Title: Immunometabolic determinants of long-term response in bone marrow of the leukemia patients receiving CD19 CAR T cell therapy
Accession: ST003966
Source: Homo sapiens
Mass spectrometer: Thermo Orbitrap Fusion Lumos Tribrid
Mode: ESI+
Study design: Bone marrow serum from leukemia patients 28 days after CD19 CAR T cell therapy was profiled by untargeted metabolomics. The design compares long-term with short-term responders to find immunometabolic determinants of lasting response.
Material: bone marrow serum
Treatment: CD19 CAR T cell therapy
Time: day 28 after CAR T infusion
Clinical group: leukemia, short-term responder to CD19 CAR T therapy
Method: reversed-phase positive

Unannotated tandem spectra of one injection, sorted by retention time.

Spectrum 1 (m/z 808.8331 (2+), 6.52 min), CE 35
mz Int.
1600.9817 76
810.8361 498
810.3347 999
761.8443 81
761.3466 193
646.3294 74
645.3264 94
588.8973 79
367.1885 65
299.5290 60
256.0919 68
238.0832 56
217.8551 60
212.6703 61
202.6393 54
197.2883 53
178.2902 68
157.0128 47
156.9853 51
152.7282 50
152.0081 46
152.0011 43
150.1390 47
129.3633 38
127.0499 41
123.8495 49
123.0298 52
115.3052 36
104.2391 40

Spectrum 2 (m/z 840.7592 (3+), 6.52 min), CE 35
mz Int.
1169.0764 269
1168.5756 222
1105.5471 378
1105.0476 722
1104.5449 582
1074.5676 256
1073.5643 425
1049.0055 467
1048.5043 874
1048.0028 779
998.4813 323
997.9810 807
997.4793 814
916.4493 463
915.9485 533
859.4284 469
858.9265 532
840.7601 767
835.4231 400
835.0888 452
834.7558 211
813.7824 304
813.2825 193
780.0549 570
779.7203 999
779.3856 599
773.7170 283
527.3186 286
426.2715 246
313.1873 764
237.1234 180
212.1028 216
185.1284 275
157.1334 660
136.0756 257
129.1021 292

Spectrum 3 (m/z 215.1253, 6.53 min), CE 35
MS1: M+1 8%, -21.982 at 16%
mz Int.
215.1248 999
210.0857 48
182.9226 43
153.9734 48
116.0702 55
110.9945 55
110.1167 42
95.0853 105
93.0363 52
81.0695 95
75.0259 95
66.9150 42
55.0541 55
54.9100 46
43.0177 98

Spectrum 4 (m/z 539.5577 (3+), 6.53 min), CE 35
mz Int.
973.3417 107
972.3317 92
875.3590 122
874.3560 173
860.2512 146
859.2489 258
763.2765 80
762.2766 329
761.2733 457
713.1848 88
712.1818 140
647.3373 104
646.3333 459
645.3309 743
614.2044 81
596.1961 88
575.2968 354
574.2935 794
522.6905 120
487.1720 109
486.6712 105
446.2543 333
445.2513 999
442.1554 79
428.1413 107
388.2297 226
323.1689 88
313.1139 101
278.6448 86
256.0924 86
243.1447 108
201.0864 198
175.1185 219
173.0915 92
120.0803 485
102.0545 164

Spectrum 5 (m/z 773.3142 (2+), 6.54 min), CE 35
mz Int.
1078.5322 70
1077.5306 239
1020.5084 62
906.4854 70
905.4824 263
874.3560 47
803.3199 114
773.3137 999
764.3076 55
759.4177 52
758.4146 314
724.8271 416
724.3255 987
715.3202 59
690.2360 100
646.3336 78
645.3308 525
574.2938 246
543.1679 107
525.1567 83
497.1618 53
469.0961 53
445.2515 339
428.1410 88
388.2298 48
371.1193 145
343.1244 65
325.1143 54
284.0872 62
242.0772 178
214.0820 99
185.0556 48
175.1187 120
155.0449 74
127.0500 91
120.0805 88

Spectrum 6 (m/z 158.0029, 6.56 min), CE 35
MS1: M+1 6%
mz Int.
125.0021 208
106.9916 470
97.0073 780
80.9448 41
78.9967 999
75.9351 80
63.0019 33
60.9862 188

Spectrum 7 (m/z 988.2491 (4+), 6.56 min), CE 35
mz Int.
1196.6888 59
1195.6827 143
1194.6803 241
1097.6266 61
1062.1744 44
996.5826 64
988.2479 999
984.7430 47
984.4919 54
920.1052 99
919.7696 121
919.4375 52
898.5173 52
897.5138 92
883.0771 78
882.7442 190
882.4094 299
882.0751 469
881.7418 290
876.0724 49
844.0685 72
843.7321 94
843.3981 68
768.4699 57
752.3791 44
751.8799 54
751.3782 69
737.3799 62
715.0180 45
655.3880 56
527.3287 57
272.1710 79
255.1447 52
109.8877 58
109.8599 67
109.8320 65

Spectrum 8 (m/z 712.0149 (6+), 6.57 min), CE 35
mz Int.
1077.5410 60
969.9760 48
969.7267 99
969.4747 70
969.2253 61
923.2106 59
922.9608 71
922.7090 47
922.4532 44
905.4482 67
904.9506 43
876.1915 46
805.3962 62
805.1949 70
804.9931 167
804.7922 249
804.5934 236
804.3925 206
804.1926 74
793.5910 43
792.9852 47
775.5820 56
712.0145 999
710.3459 46
709.6701 62
709.0079 50
460.2510 53
347.1664 74
249.1227 87
232.1401 193
222.1317 43
221.1280 435
187.0708 50
136.0753 74
129.1018 63
120.0803 133

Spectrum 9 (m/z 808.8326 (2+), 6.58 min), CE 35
mz Int.
1078.5344 24
1077.5310 125
1020.5077 32
972.3364 17
906.4863 19
905.4821 103
874.3559 28
808.8317 999
799.8270 31
761.2728 25
760.3441 52
759.8431 145
758.4141 109
712.1793 16
666.8102 19
645.3301 192
614.2038 19
596.1935 19
574.2930 88
540.1325 21
445.2505 131
442.1557 31
428.1397 31
424.1451 17
396.1518 15
388.2289 23
371.1189 21
313.1136 25
256.0918 65
242.0763 20
238.0815 24
214.0814 17
175.1183 49
158.0917 15
127.0495 16
120.0801 36

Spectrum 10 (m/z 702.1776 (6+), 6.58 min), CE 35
mz Int.
1077.5388 126
1077.0377 109
955.7198 112
955.4702 145
955.2198 211
954.9683 132
954.7174 90
909.2050 121
908.9541 162
908.7042 247
908.4528 241
890.9449 91
890.6946 96
862.1875 98
861.9379 93
793.9896 90
793.7897 212
793.5889 419
793.3886 620
793.1887 739
792.9877 621
792.7875 307
710.3455 87
702.1772 653
699.5091 109
460.2510 120
347.1671 167
249.1232 219
232.1403 453
222.1317 126
221.1284 999
187.0711 125
178.2854 98
136.0755 166
129.1020 193
120.0805 259

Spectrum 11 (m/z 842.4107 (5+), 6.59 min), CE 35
mz Int.
1187.5969 74
1141.5907 66
1141.0864 70
1078.0438 78
1077.5425 170
1077.0413 143
991.9872 72
991.7366 273
991.4865 623
991.2360 998
990.9849 721
990.7339 298
986.7334 66
986.4811 85
977.4811 113
977.2299 85
976.9809 227
976.7325 66
955.4730 122
955.2219 198
954.9720 171
954.7217 99
908.7074 97
908.4533 72
855.4476 135
854.9479 117
842.4124 942
839.4017 69
839.2120 86
249.1234 209
232.1406 415
222.1320 106
221.1287 999
187.0713 67
129.1021 163
120.0806 237

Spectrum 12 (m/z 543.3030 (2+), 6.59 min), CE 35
mz Int.
889.4731 38
774.4470 19
662.3690 22
661.3649 68
563.3002 106
562.2969 473
545.2720 29
543.3021 999
524.3066 52
494.2694 120
493.7681 231
465.2439 33
425.2387 76
416.1925 41
408.2233 19
399.1650 23
397.2437 61
388.1972 58
326.1707 181
312.1553 49
294.1811 46
269.1239 146
234.1236 21
229.1181 22
214.0898 22
213.0866 300
201.1231 34
197.1281 37
185.0918 84
169.1333 59
155.0813 43
147.1127 37
130.0860 20
129.1020 45
120.0805 53
84.0806 30
